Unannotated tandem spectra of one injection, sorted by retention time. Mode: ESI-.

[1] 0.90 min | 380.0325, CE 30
61.9883 ... 1000
59.0139 ... 411
153.1481 ... 206
66.0224 ... 169

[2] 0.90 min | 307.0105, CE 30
59.0139 ... 1000
225.0079 ... 784
51.9809 ... 424
157.1973 ... 375
73.0141 ... 369
114.0928 ... 361

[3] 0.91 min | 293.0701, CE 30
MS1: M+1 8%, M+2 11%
293.0703 ... 1000
236.1054 ... 30
221.1549 ... 28
193.1597 ... 25
249.1854 ... 16
59.0138 ... 12
220.1470 ... 9
277.0377 ... 8

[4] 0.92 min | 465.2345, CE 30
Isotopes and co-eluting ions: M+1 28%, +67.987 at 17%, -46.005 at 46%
465.2388 ... 1000
61.9882 ... 181
87.0091 ... 135
121.8660 ... 125

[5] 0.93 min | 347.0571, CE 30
59.0139 ... 1000
293.0705 ... 186
282.2448 ... 117
144.8795 ... 110
51.9836 ... 108

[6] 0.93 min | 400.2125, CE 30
400.2115 ... 1000
59.0139 ... 726
87.0087 ... 410
235.9733 ... 386
283.9080 ... 372
283.1954 ... 306
351.0158 ... 302
70.0371 ... 295
162.0094 ... 279
73.9768 ... 272

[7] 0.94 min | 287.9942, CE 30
59.0138 ... 1000
203.9740 ... 123
227.9734 ... 117
185.9626 ... 73

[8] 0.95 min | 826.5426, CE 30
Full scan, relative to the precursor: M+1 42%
803.0345 ... 1000
99.1020 ... 907
305.8605 ... 882
375.1707 ... 866
470.2123 ... 834

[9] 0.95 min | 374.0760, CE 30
358.0143 ... 1000
61.9883 ... 374
225.0096 ... 141
226.0092 ... 119
359.0127 ... 85
357.0182 ... 49
59.0136 ... 48

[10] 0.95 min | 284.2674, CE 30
284.2675 ... 1000
59.0138 ... 639
202.9873 ... 101
182.1599 ... 84
247.9963 ... 75

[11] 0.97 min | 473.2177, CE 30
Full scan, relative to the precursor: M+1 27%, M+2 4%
59.0139 ... 1000

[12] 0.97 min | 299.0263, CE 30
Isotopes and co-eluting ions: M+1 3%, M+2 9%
299.0263 ... 1000
282.9948 ... 385
217.0028 ... 142
59.0138 ... 83
143.9010 ... 36
92.8754 ... 16
72.0875 ... 16

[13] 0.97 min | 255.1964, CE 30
255.1963 ... 1000
161.9713 ... 76

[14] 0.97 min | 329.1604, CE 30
59.0138 ... 1000
329.1640 ... 561
143.0714 ... 288
87.0088 ... 248
204.9970 ... 195

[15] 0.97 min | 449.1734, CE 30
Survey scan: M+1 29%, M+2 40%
59.0140 ... 1000
87.0091 ... 964
61.9885 ... 948
361.6673 ... 600
234.9837 ... 469

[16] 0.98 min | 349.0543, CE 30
59.0139 ... 1000
63.5007 ... 271
143.4780 ... 225

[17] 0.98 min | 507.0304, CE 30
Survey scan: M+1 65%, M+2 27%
284.9750 ... 1000
61.9883 ... 144
112.9863 ... 132
59.0138 ... 120
87.0094 ... 86
158.9757 ... 73
221.7901 ... 73

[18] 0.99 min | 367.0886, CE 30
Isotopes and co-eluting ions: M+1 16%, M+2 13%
367.0887 ... 1000
351.0593 ... 153
59.0139 ... 133
242.0874 ... 47
68.1020 ... 41

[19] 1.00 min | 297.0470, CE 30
297.0458 ... 1000
163.0341 ... 418
59.0138 ... 278
81.0329 ... 243
181.8532 ... 239
67.9422 ... 232
219.7902 ... 222

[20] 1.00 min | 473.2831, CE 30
59.0139 ... 1000

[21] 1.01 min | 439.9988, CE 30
61.9883 ... 1000
59.0138 ... 230
384.1609 ... 122
342.7822 ... 121
272.8768 ... 101

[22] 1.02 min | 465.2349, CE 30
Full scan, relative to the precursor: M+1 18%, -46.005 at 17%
465.2352 ... 1000
61.9881 ... 148
87.0086 ... 119
59.0137 ... 111
333.1989 ... 93
426.3133 ... 75
104.8514 ... 74
408.4446 ... 68

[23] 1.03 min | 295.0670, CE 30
295.0690 ... 1000
237.1098 ... 290
59.0139 ... 270
213.1508 ... 178

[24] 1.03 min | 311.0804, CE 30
293.0702 ... 1000
59.0138 ... 114
95.0599 ... 94
88.0210 ... 91

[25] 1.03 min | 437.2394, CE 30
61.9883 ... 1000
358.9944 ... 344
284.9753 ... 162
418.9644 ... 113
57.0345 ... 93

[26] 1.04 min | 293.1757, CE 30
236.1053 ... 1000
221.1545 ... 918
193.1596 ... 488
293.1764 ... 402
249.1858 ... 264
220.1467 ... 262
59.0138 ... 251
233.1036 ... 179
71.0136 ... 87
192.1151 ... 50
132.9959 ... 44
237.1109 ... 41

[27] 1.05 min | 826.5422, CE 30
503.0771 ... 1000
349.8556 ... 966
351.8873 ... 953
152.8980 ... 947
263.8653 ... 932
100.9434 ... 860

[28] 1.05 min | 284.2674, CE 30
284.2674 ... 1000
59.0141 ... 292
79.9575 ... 139
129.0571 ... 130
87.0092 ... 126
57.0348 ... 102
80.9655 ... 102

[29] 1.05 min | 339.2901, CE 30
339.2918 ... 1000
3329.2793 ... 117
1856.5442 ... 116
339.0742 ... 109
1593.3788 ... 106
473.1849 ... 101
451.9503 ... 101
1076.8257 ... 98

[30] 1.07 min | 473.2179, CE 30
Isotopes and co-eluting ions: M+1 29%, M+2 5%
59.0139 ... 1000

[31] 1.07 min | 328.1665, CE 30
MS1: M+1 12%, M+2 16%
286.1445 ... 1000
284.1780 ... 287
285.1627 ... 214
141.8294 ... 79

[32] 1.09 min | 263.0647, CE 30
263.0651 ... 1000
116.0511 ... 482
58.9315 ... 241
130.0518 ... 236

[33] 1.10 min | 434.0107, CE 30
374.2448 ... 1000
285.9751 ... 68
59.0138 ... 67
434.0152 ... 48
61.9883 ... 44
284.9731 ... 42

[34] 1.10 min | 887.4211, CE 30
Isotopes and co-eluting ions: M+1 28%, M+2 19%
550.8386 ... 1000
117.5979 ... 876
810.2806 ... 864
211.9099 ... 815

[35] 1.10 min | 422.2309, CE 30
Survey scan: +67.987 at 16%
422.2311 ... 1000
152.9961 ... 230
171.0071 ... 207
61.9883 ... 155
78.9591 ... 90
59.0138 ... 75
395.1310 ... 69
80.9648 ... 69
377.1586 ... 66
212.2500 ... 59
303.2267 ... 58
69.0973 ... 58
102.0715 ... 57
97.8624 ... 54

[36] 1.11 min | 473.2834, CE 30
59.0139 ... 1000

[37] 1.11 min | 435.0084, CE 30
374.2447 ... 1000
375.2477 ... 362
59.0138 ... 138
286.9732 ... 76
435.0116 ... 53

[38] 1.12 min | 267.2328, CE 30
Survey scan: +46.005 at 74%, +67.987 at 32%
267.2329 ... 1000
267.2665 ... 78
267.1461 ... 72
267.1995 ... 68

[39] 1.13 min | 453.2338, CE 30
61.9882 ... 1000
59.0139 ... 980
97.0663 ... 692
57.0345 ... 591
210.7932 ... 440
239.0186 ... 435
81.9359 ... 409
231.0259 ... 406
85.9291 ... 403

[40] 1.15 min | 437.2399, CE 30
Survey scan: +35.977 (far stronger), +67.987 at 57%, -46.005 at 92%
61.9883 ... 1000
358.9945 ... 274
178.8384 ... 108
182.0576 ... 97
214.1091 ... 95
277.6977 ... 88

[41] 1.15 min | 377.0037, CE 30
59.0139 ... 1000
358.9955 ... 821
284.9745 ... 553
61.9884 ... 424
142.0256 ... 384
193.0321 ... 333
361.0146 ... 328
57.0346 ... 312
347.3785 ... 279
201.0275 ... 273

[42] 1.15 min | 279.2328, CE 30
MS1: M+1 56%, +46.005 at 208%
279.2323 ... 1000
95.1227 ... 113
160.0169 ... 106
54.8824 ... 104
153.4559 ... 104
66.7390 ... 101
72.5133 ... 92

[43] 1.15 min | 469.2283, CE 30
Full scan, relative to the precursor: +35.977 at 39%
59.0138 ... 1000
61.9881 ... 956
97.0658 ... 579
112.9506 ... 467
91.9254 ... 434
50.9859 ... 425

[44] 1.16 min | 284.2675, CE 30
284.2668 ... 1000
59.0139 ... 184
87.0087 ... 177

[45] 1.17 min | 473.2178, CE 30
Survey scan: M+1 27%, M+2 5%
59.0139 ... 1000

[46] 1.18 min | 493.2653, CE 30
59.0138 ... 1000
344.9409 ... 735
296.2325 ... 727
113.0610 ... 677
57.0348 ... 392
99.0448 ... 380
241.8905 ... 368
97.0664 ... 340
61.9884 ... 333
418.3203 ... 331
115.9784 ... 305
276.0592 ... 293
78.9584 ... 292

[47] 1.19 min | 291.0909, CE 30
291.0921 ... 1000
59.0139 ... 556
141.0286 ... 261
219.0590 ... 200

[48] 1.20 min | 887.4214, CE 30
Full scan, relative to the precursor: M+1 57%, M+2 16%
237.7452 ... 1000
249.9872 ... 970
375.4589 ... 927
735.2853 ... 913

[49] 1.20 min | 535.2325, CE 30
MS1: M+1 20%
121.0295 ... 1000
113.0610 ... 57
59.0138 ... 38
101.9484 ... 38

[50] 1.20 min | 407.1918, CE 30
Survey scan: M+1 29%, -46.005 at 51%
59.0138 ... 1000
113.0607 ... 652
407.1950 ... 640
87.0087 ... 596
57.0348 ... 567
97.0661 ... 519
356.0667 ... 505

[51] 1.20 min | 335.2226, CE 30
335.2245 ... 1000
59.0140 ... 658
291.1420 ... 261
281.1336 ... 188

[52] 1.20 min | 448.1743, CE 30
61.9883 ... 1000
225.0079 ... 151
226.0078 ... 118
171.0073 ... 102
152.9956 ... 76
59.0140 ... 64
227.0080 ... 48
78.9587 ... 48
270.1394 ... 45
267.7934 ... 42

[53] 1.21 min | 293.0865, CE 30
59.0138 ... 1000
233.1034 ... 809
293.0844 ... 238
217.0728 ... 49
193.1601 ... 32

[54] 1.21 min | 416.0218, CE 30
59.0138 ... 1000
87.0087 ... 307
97.0660 ... 159
143.0724 ... 147

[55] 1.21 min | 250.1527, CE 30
250.1526 ... 1000
233.2283 ... 189
101.0416 ... 156
110.8851 ... 147

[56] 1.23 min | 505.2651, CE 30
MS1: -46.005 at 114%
487.0286 ... 1000
59.0138 ... 816
87.0088 ... 638
61.9882 ... 576
191.8844 ... 486
69.0396 ... 413
156.9322 ... 397
57.0348 ... 388
56.0533 ... 368
95.0504 ... 334

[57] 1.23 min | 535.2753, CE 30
121.0294 ... 1000
61.9885 ... 80
234.1404 ... 63
113.0607 ... 50
145.0516 ... 48
95.1106 ... 45

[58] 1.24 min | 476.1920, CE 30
59.0138 ... 1000
61.9883 ... 757
61.0181 ... 156
60.0171 ... 146
217.0024 ... 77
246.7876 ... 52
165.0443 ... 51
157.9836 ... 49
183.1625 ... 47
397.7454 ... 46

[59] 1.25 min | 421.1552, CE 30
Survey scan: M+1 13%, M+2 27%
80.9653 ... 1000
59.0139 ... 533
61.9884 ... 391
57.0351 ... 385
280.7876 ... 300
113.0611 ... 297
233.0712 ... 254

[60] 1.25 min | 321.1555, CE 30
59.0139 ... 1000
221.1552 ... 987
99.0092 ... 780
57.0348 ... 278

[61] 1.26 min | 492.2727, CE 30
87.0088 ... 1000
59.0138 ... 866
61.9883 ... 537
284.9755 ... 440
59.0469 ... 428
147.1244 ... 405
296.2307 ... 400
188.9472 ... 378

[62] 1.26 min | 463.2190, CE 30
217.0039 ... 1000
59.0139 ... 649
61.9883 ... 600
113.0610 ... 525
66.9530 ... 388
338.1049 ... 384

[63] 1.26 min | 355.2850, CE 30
121.0293 ... 1000
355.2881 ... 617
59.0136 ... 341
297.2431 ... 267
65.0647 ... 227
337.2766 ... 224
152.1589 ... 200

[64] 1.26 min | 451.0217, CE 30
61.9884 ... 1000
433.0144 ... 963
358.9948 ... 890
284.9755 ... 844
97.0657 ... 406
391.0279 ... 334
96.9825 ... 309
79.1022 ... 309
113.0609 ... 291
60.0843 ... 271

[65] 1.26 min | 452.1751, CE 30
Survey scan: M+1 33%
61.9884 ... 1000
103.8487 ... 244
245.7317 ... 229
87.9042 ... 221
359.9959 ... 220
163.0311 ... 181

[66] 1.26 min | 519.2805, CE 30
59.0139 ... 1000
61.9884 ... 712
55.9887 ... 615
152.8811 ... 572
87.0090 ... 570
188.1983 ... 551
60.9091 ... 515

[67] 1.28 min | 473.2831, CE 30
59.0139 ... 1000

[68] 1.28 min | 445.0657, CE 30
59.0138 ... 1000
355.1679 ... 403
385.1786 ... 230
427.0545 ... 110
353.0394 ... 49
284.9756 ... 41

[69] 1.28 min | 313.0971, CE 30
143.9013 ... 1000
91.0219 ... 639
79.9571 ... 547
313.0957 ... 412
59.0139 ... 400
144.9100 ... 138
64.9825 ... 75

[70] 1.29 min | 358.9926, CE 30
59.0138 ... 1000
299.0270 ... 314
358.9951 ... 211
240.9046 ... 52

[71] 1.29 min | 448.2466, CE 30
61.9882 ... 1000
225.0080 ... 188
226.0091 ... 120
448.2474 ... 51
152.1746 ... 31
224.8219 ... 30

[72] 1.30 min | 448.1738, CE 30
61.9883 ... 1000
225.0066 ... 154
226.0098 ... 111
227.0049 ... 54
171.9432 ... 33

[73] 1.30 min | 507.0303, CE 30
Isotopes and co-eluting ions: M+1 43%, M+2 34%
284.9742 ... 1000
121.0296 ... 145
59.0141 ... 66
61.9883 ... 62
229.2629 ... 57
277.3375 ... 54
296.1516 ... 49
182.8391 ... 47

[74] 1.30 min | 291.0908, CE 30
59.0138 ... 1000
291.0915 ... 615
56.4753 ... 562
174.5559 ... 472
133.9505 ... 462
72.6179 ... 456
165.2452 ... 423
111.4014 ... 401

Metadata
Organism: Caenorhabditis elegans
Acquired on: Thermo Orbitrap ID-X Tribrid
Sample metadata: medium: NGM plates with OP50, 51 mM NaCl; material: whole worms (day 1 adults); method: negative mode lipidomics, C18; genotype: osm-8(dr170) mutant; time: day 1 adult; chromatography: Reversed phase; Thermo Accucore Vanquish C18+ UHPLC (100 x 2.1mm, 1.5um)
Study: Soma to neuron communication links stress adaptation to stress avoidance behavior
